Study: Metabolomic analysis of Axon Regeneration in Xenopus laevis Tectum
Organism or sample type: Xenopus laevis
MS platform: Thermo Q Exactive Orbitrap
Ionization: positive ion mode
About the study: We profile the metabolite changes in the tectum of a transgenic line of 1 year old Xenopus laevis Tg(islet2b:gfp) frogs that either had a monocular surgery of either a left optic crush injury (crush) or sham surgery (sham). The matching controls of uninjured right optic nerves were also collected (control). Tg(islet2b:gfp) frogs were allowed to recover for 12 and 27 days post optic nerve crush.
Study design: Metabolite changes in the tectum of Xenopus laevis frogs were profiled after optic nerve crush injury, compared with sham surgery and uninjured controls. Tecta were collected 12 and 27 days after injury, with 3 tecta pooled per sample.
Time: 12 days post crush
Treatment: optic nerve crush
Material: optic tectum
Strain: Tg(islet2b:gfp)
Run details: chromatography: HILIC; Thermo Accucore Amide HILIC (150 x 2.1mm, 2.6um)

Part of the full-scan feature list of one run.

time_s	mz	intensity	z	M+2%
145	482.4040	3.9e5	-	-
145	526.4305	3.9e5	-	-
145	518.3161	3.9e5	-	-
145	449.2864	3.9e5	-	-
145	200.2370	3.8e5	-	-
145	327.2009	3.8e5	-	-
145	215.1251	3.7e5	-	-
145	625.3908	3.7e5	-	-
145	195.1490	3.7e5	-	-
145	368.3516	3.6e5	-	-
145	615.3261	3.6e5	-	-
145	71.0821	3.6e5	-	-
145	478.3204	3.4e5	-	-
145	155.1541	3.4e5	-	-
145	169.1697	3.4e5	-	-
145	228.2320	3.4e5	-	-
145	583.2714	3.3e5	-	-
145	786.4743	3.3e5	-	-
145	548.3625	3.3e5	-	-
145	391.1931	3.3e5	-	-
145	562.3422	3.2e5	-	-
145	202.1799	3.2e5	-	-
145	155.1177	3.1e5	-	-
145	542.4253	3.1e5	-	-
145	600.4667	3.1e5	-	-
145	372.2426	3.0e5	-	-
145	659.3518	3.0e5	-	-
145	336.2732	3.0e5	-	-
145	796.5397	2.9e5	-	-
145	208.1176	2.9e5	-	-
145	570.4558	2.9e5	-	-
145	438.3778	2.8e5	-	-
145	106.0865	2.8e5	-	-
145	121.0162	2.8e5	-	-
145	137.0587	2.8e5	-	-
145	291.2157	2.7e5	-	-
145	372.2223	2.7e5	-	-
145	606.3683	2.6e5	-	-
145	498.3988	2.5e5	-	-
145	454.3727	2.4e5	-	-
145	614.4825	2.4e5	-	-
145	83.3327	2.4e5	-	-
145	806.4216	2.4e5	-	-
145	387.0867	2.4e5	-	-
145	424.3624	2.4e5	-	-
145	213.2323	2.3e5	-	-
145	516.3886	2.2e5	-	-
145	592.3891	2.2e5	-	-
145	394.3229	2.2e5	-	-
145	472.3619	2.2e5	-	-
147	324.1502	6.6e5	-	-
147	115.1230	2.1e5	-	-
147	222.1693	1.7e5	-	-
147	77.3807	1.7e5	-	-
147	650.3932	1.3e5	-	-
147	473.3056	1.3e5	-	-
147	114.0662	1.2e5	-	-
147	87.7075	1.2e5	-	-
151	137.0455	1.9e6	-	-
151	360.2884	1.7e6	1	-
151	741.4653	1.6e6	-	-
151	146.1172	1.6e6	-	-
151	453.2082	1.5e6	1	-
151	167.1538	1.4e6	-	-
151	352.1814	1.3e6	1	-
151	409.1821	1.3e6	1	-
151	261.1300	1.2e6	-	-
151	182.1032	1.2e6	-	-
151	79.9902	1.2e6	-	-
151	365.1561	1.2e6	1	-
151	761.3911	1.1e6	-	-
151	541.2604	1.1e6	1	-
151	105.1105	1.0e6	-	-
151	585.2865	9.7e5	1	-
151	629.3126	9.6e5	1	-
151	282.3147	9.5e5	-	-
151	88.1124	9.3e5	-	-
151	217.1041	8.7e5	-	-
151	481.2605	8.3e5	-	-
151	673.3387	7.6e5	-	-
151	805.4169	6.9e5	1	-
151	321.1300	6.8e5	-	-
151	177.0879	6.8e5	-	-
151	272.0994	6.8e5	-	-
151	273.1663	6.5e5	-	-
151	789.4429	6.4e5	1	-
151	203.1749	5.5e5	-	-
151	87.0920	5.1e5	-	-
151	362.3040	5.1e5	-	-
151	277.1131	4.8e5	-	-
151	303.1405	4.4e5	-	-
151	641.3641	4.2e5	-	-
151	178.0719	4.0e5	-	-
151	95.0606	4.0e5	-	-
151	631.2993	3.5e5	-	-
151	314.3043	3.5e5	-	-
151	587.2734	3.3e5	-	-
151	215.1248	3.1e5	-	-
151	91.0536	3.1e5	-	-
151	746.4202	3.1e5	-	-
151	331.3180	2.7e5	-	-
151	702.3944	2.4e5	-	-
151	282.1902	2.4e5	-	-
151	401.2607	2.4e5	-	-
151	493.3120	2.2e5	-	-
151	301.3284	1.9e5	-	-
151	526.2900	1.9e5	-	-
151	391.1925	1.6e5	-	-
151	279.0830	1.6e5	-	-
151	77.3809	1.5e5	-	-
151	82.2726	1.4e5	-	-
151	358.3458	1.4e5	-	-
153	155.1441	2.0e5	-	-
153	738.4455	1.3e5	-	-
153	158.1536	1.3e5	-	-
156	828.5139	1.9e6	1	9
156	305.1561	1.9e6	-	-
156	263.0881	1.9e6	1	-
156	353.1443	1.9e6	1	-
156	100.1123	1.8e6	-	-
156	272.0995	1.8e6	-	-
156	298.1851	1.8e6	-	-
156	453.2083	1.7e6	-	-
156	159.0274	1.7e6	-	-
156	167.1539	1.6e6	-	-
156	79.9902	1.6e6	-	-
156	91.0544	1.6e6	-	-
156	365.1562	1.6e6	-	-
156	390.3354	1.6e6	1	-
156	409.1822	1.5e6	-	-
156	497.2344	1.5e6	-	-
156	256.1747	1.4e6	1	-
156	261.1301	1.4e6	-	-
156	328.2319	1.4e6	-	-
156	576.4089	1.4e6	1	-
156	217.1041	1.4e6	-	-
156	532.3828	1.4e6	1	-
156	541.2605	1.3e6	-	-
156	88.1124	1.3e6	-	-
156	349.1821	1.3e6	-	-
156	125.1072	1.3e6	-	-
156	324.1502	1.3e6	1	-
156	761.3910	1.3e6	1	-
156	805.4173	1.3e6	1	-
156	282.3147	1.2e6	-	-
156	620.4348	1.2e6	1	-
156	228.2680	1.2e6	-	-
156	585.2865	1.2e6	-	-
156	393.2082	1.1e6	-	-
156	326.3772	1.1e6	-	-
156	242.2835	1.1e6	-	-
156	81.0452	1.1e6	-	-
156	200.0538	1.1e6	-	-
156	362.2465	1.1e6	1	-
156	330.3145	1.1e6	-	-
156	388.3925	1.1e6	-	-
156	138.0488	1.1e6	-	-
156	717.3650	1.0e6	1	-
156	118.0862	1.0e6	-	-
156	141.1383	1.0e6	-	-
156	437.2344	9.9e5	1	-
156	95.0607	9.9e5	-	-
156	123.0790	9.9e5	-	-
156	673.3389	9.9e5	1	-
156	789.4431	9.8e5	1	-
156	629.3127	9.8e5	-	-
156	321.1300	9.7e5	-	-
156	368.4240	9.2e5	1	-
156	118.1226	9.0e5	-	-
156	664.4612	8.9e5	1	-
156	298.3459	8.9e5	-	-
156	610.3700	8.8e5	1	-
156	366.2910	8.6e5	-	-
156	326.2163	8.4e5	-	-
156	75.1003	8.3e5	-	-
156	708.4872	8.0e5	1	-
156	745.4171	8.0e5	1	-
156	566.3439	7.9e5	1	37
156	240.1798	7.7e5	-	-
156	203.1749	7.6e5	-	-
156	488.3565	7.5e5	1	-
156	139.1226	7.4e5	-	-
156	87.0921	7.3e5	-	-
156	401.2610	7.0e5	2	-
156	701.3910	6.9e5	1	-
156	130.1588	6.8e5	-	-
156	277.1132	6.7e5	-	-
156	312.3615	6.7e5	-	-
156	333.3288	6.4e5	-	-
156	372.2580	6.3e5	-	-
156	91.0536	6.3e5	-	-
156	308.2422	6.3e5	-	-
156	314.3043	6.2e5	-	-
156	212.1486	6.1e5	-	-
156	569.3125	6.0e5	-	-
156	481.2604	6.0e5	-	-
156	270.3146	5.9e5	-	-
156	177.0879	5.9e5	-	-
156	282.1903	5.7e5	-	-
156	525.2866	5.5e5	-	-
